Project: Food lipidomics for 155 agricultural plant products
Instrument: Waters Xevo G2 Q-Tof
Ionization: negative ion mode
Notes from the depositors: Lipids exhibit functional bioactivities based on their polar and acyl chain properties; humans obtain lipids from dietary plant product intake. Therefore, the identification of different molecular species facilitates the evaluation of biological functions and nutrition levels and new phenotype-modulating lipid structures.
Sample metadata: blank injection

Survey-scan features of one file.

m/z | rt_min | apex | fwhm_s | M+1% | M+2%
148.053 | 5.89 | 1.2e2 | 2 | - | -
187.859 | 5.90 | 1.6e2 | 3 | - | -
216.913 | 5.90 | 4.3e2 | 2 | - | -
123.052 | 5.90 | 2.2e2 | 3 | - | -
134.035 | 5.90 | 2.2e2 | 1 | - | -
693.448 | 5.91 | 2.5e2 | 3 | - | -
696.471 | 5.91 | 4.0e2 | 2 | - | -
174.956 | 5.92 | 2.3e2 | 2 | - | -
137.008 | 5.92 | 2.1e2 | 3 | - | -
138.018 | 5.92 | 2.0e2 | 2 | - | -
320.720 | 5.92 | 3.8e2 | 3 | - | -
223.839 | 5.92 | 3.0e2 | 2 | - | -
146.969 | 5.92 | 2.2e2 | 2 | - | -
430.631 | 5.92 | 1.9e2 | 1 | - | -
769.424 | 5.93 | 1.4e2 | 3 | - | -
255.822 | 5.94 | 3.1e2 | 2 | - | -
157.931 | 5.94 | 2.3e2 | 3 | - | -
669.451 | 5.95 | 3.9e2 | 7 | - | -
110.038 | 5.95 | 2.7e2 | 1 | - | -
120.055 | 5.95 | 1.4e2 | 2 | - | -
142.878 | 5.96 | 2.6e2 | 4 | - | -
169.878 | 5.96 | 1.6e2 | 3 | - | -
297.867 | 5.96 | 2.4e2 | 4 | - | -
318.719 | 5.96 | 1.9e2 | 3 | - | -
136.053 | 5.97 | 2.4e2 | 2 | - | -
181.937 | 5.97 | 1.9e2 | 5 | - | -
137.010 | 5.98 | 2.3e2 | 3 | - | -
127.049 | 5.98 | 1.7e2 | 2 | - | -
672.467 | 5.99 | 2.3e2 | 3 | - | -
148.051 | 5.99 | 1.5e2 | 3 | - | -
120.057 | 5.99 | 3.0e2 | 1 | - | -
113.036 | 6.00 | 1.3e2 | 3 | - | -
320.718 | 6.00 | 3.9e2 | 3 | - | -
697.470 | 6.00 | 2.8e2 | 4 | - | -
106.043 | 6.00 | 1.8e2 | 3 | - | -
164.837 | 6.00 | 1.5e2 | 2 | - | -
144.884 | 6.01 | 2.8e2 | 3 | - | -
485.275 | 6.01 | 1.7e2 | 3 | - | -
160.842 | 6.01 | 4.6e2 | 9 | - | -
124.049 | 6.02 | 3.3e2 | 2 | - | -
